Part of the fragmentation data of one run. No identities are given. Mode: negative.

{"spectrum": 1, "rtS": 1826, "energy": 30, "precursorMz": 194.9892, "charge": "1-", "Mz": [130.994, 127.002, 194.989, 131.997], "rel_int": [100, 3, 3, 2]}

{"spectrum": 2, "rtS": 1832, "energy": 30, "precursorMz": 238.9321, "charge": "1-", "Mz": [102.958, 195.140, 112.987, 223.029, 154.065, 170.988, 171.067, 151.114, 127.077, 61.988, 57.034, 175.000], "rel_int": [100, 25, 10, 9, 5, 3, 3, 3, 3, 3, 2, 2]}

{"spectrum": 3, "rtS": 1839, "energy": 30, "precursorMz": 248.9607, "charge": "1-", "Mz": [112.987], "rel_int": [100]}

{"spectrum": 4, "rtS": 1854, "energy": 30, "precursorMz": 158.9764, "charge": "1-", "Mz": [115.922, 97.067, 57.034, 115.077, 116.922, 101.025, 130.985, 116.930], "rel_int": [100, 18, 5, 5, 4, 4, 3, 3]}

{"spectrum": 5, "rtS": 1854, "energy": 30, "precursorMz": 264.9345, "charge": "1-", "Mz": [112.987, 61.988, 68.996, 69.066, 69.064, 129.977, 194.989, 130.993, 177.067, 244.985], "rel_int": [100, 25, 14, 8, 8, 7, 3, 3, 3, 2]}

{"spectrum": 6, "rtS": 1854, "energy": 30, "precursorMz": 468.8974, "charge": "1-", "Mz": [112.987, 129.977, 69.061, 69.063, 61.988, 305.002, 180.973, 279.770, 63.022, 204.018, 320.996, 337.211, 327.351, 300.689], "rel_int": [100, 22, 21, 11, 7, 5, 5, 4, 4, 4, 4, 4, 4, 3]}

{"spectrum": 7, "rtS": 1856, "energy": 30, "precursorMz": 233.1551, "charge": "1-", "Mz": [233.155, 83.051], "rel_int": [100, 1]}

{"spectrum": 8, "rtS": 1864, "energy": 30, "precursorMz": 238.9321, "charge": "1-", "Mz": [102.958, 195.140, 112.987, 223.029, 154.064, 127.077, 170.988, 57.034, 151.114, 155.013], "rel_int": [100, 23, 8, 8, 5, 3, 3, 3, 3, 2]}

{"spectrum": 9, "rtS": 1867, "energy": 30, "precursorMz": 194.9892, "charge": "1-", "Mz": [130.994, 69.050, 194.990, 127.002, 131.997], "rel_int": [100, 4, 3, 2, 2]}

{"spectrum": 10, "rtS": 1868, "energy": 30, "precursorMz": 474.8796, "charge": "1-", "Mz": [112.987, 201.096, 72.904, 92.933, 58.043, 109.044, 82.078, 217.872, 58.937], "rel_int": [100, 30, 30, 30, 28, 28, 27, 27, 26]}

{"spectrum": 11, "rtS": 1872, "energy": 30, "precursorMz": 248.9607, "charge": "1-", "Mz": [112.987], "rel_int": [100]}

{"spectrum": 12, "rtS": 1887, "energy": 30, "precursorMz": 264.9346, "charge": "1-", "Mz": [112.987, 61.988, 68.996, 129.977, 194.989, 244.985, 130.994], "rel_int": [100, 30, 13, 7, 4, 4, 3]}

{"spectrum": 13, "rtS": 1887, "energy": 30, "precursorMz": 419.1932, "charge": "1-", "Mz": [146.967, 61.988, 70.941, 112.987, 275.012, 129.977, 391.224, 245.045, 275.341, 87.009, 272.167, 406.433, 382.781, 201.788], "rel_int": [100, 70, 35, 34, 29, 20, 20, 19, 19, 19, 18, 18, 18, 17]}

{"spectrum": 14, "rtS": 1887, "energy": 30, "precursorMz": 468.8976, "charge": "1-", "Mz": [112.987, 129.977, 69.065, 180.974, 61.988, 409.394, 330.953, 451.935, 182.181, 64.944, 425.255, 57.922, 110.856, 157.877], "rel_int": [100, 42, 25, 9, 7, 4, 3, 3, 3, 3, 3, 3, 3, 3]}

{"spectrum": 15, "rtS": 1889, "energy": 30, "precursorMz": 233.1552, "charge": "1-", "Mz": [233.155, 83.051], "rel_int": [100, 2]}

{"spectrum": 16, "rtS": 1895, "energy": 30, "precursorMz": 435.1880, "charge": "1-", "Mz": [61.988, 310.992, 94.926, 87.009, 97.067, 125.997, 141.143, 146.967, 99.046, 90.018, 254.014, 259.066, 192.775, 60.075], "rel_int": [100, 81, 80, 77, 75, 75, 74, 72, 68, 65, 63, 62, 61, 60]}

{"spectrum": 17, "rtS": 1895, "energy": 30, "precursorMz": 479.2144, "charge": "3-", "Mz": [687.243, 542.562, 232.522, 594.948, 504.727, 917.243, 104.182, 899.732, 123.692, 376.059, 135.862, 408.767, 157.748, 259.222], "rel_int": [100, 86, 79, 78, 78, 77, 77, 77, 73, 72, 72, 72, 71, 70]}

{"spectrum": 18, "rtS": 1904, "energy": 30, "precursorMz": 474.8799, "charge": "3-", "Mz": [1250.840, 1424.227, 1350.563, 1356.508, 604.281, 1080.770, 659.156, 1189.335, 489.466, 201.317, 349.428, 219.793, 663.759, 619.753], "rel_int": [100, 91, 89, 85, 84, 76, 76, 75, 70, 70, 69, 66, 66, 65]}

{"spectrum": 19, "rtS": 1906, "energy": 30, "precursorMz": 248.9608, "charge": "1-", "Mz": [112.987], "rel_int": [100]}

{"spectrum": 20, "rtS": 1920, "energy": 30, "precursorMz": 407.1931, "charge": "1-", "Mz": [69.989, 69.991, 87.010, 331.396, 379.324, 144.816, 198.251, 261.909, 396.949, 104.913], "rel_int": [100, 43, 31, 27, 26, 26, 26, 26, 25, 23]}

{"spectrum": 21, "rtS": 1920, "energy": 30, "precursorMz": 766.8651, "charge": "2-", "Mz": [290.949, 222.962, 112.986, 358.936, 248.961, 316.950, 426.925, 384.934, 235.925, 1096.374, 180.974, 109.925, 154.975, 1495.545], "rel_int": [100, 56, 35, 19, 8, 7, 6, 5, 5, 4, 4, 4, 4, 4]}

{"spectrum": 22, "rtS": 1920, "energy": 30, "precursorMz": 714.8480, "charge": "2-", "Mz": [238.932, 112.987, 248.960, 222.962, 290.948, 102.958, 129.977, 1236.497, 972.897, 1131.981, 480.089, 170.945, 128.970, 638.158], "rel_int": [100, 88, 67, 52, 51, 39, 13, 12, 10, 10, 10, 10, 9, 9]}

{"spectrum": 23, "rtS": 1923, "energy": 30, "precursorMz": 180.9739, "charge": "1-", "Mz": [112.987, 136.985], "rel_int": [100, 6]}

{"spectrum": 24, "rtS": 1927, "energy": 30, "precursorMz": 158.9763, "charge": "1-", "Mz": [115.922, 97.067, 130.985, 116.922, 116.929, 57.034], "rel_int": [100, 7, 5, 4, 3, 3]}

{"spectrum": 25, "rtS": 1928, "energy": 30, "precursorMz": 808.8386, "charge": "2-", "Mz": [248.961, 112.987, 180.974, 316.948, 400.924, 290.949, 129.977, 264.949, 332.937, 1606.850, 384.934, 222.962, 149.232, 143.156], "rel_int": [100, 63, 31, 31, 21, 14, 13, 10, 5, 4, 4, 3, 3, 2]}

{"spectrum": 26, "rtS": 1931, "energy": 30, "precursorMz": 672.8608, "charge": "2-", "Mz": [112.987, 248.961, 180.974, 129.977, 316.948, 264.949, 400.924, 222.962, 290.949, 97.262, 102.463], "rel_int": [100, 62, 31, 10, 8, 4, 4, 3, 3, 2, 2]}

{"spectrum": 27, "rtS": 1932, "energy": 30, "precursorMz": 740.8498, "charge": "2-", "Mz": [112.987, 248.961, 180.974, 316.947, 290.949, 400.925, 222.962, 129.977, 264.950, 332.936, 227.510, 296.145, 142.196, 265.950], "rel_int": [100, 83, 42, 24, 13, 12, 6, 5, 5, 4, 4, 3, 3, 3]}

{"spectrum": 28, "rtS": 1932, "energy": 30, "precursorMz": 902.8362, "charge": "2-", "Mz": [290.949, 222.962, 248.960, 358.936, 426.923, 316.948, 180.974, 452.923, 129.977, 1567.747, 1788.708, 985.017, 384.936, 1436.288], "rel_int": [100, 31, 24, 23, 17, 17, 10, 9, 8, 6, 6, 5, 5, 5]}

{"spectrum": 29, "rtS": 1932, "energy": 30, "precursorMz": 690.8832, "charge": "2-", "Mz": [112.987, 248.960, 97.260, 316.948, 180.974, 146.967, 129.977, 1176.874, 1007.976, 1163.668, 722.951, 266.320, 364.552, 162.576], "rel_int": [100, 61, 36, 30, 28, 13, 10, 7, 7, 7, 7, 6, 6, 6]}

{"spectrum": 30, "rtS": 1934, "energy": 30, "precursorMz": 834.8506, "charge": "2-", "Mz": [290.949, 222.962, 248.961, 358.936, 316.948, 426.923, 384.935, 180.974, 400.924, 1212.421, 1086.212, 955.245, 1229.113, 1514.608], "rel_int": [100, 40, 29, 27, 25, 15, 14, 6, 5, 4, 4, 4, 4, 4]}

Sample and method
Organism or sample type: Homo sapiens
Mass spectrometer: Thermo Q Exactive Orbitrap
Study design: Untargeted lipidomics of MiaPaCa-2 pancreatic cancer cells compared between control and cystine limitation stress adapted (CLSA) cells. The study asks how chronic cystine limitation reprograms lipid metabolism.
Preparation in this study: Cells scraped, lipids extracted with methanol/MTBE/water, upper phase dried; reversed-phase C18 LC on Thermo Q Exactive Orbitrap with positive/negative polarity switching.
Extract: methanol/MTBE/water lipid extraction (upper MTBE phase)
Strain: MiaPaCa-2
Material: pancreatic cancer cells
Sample: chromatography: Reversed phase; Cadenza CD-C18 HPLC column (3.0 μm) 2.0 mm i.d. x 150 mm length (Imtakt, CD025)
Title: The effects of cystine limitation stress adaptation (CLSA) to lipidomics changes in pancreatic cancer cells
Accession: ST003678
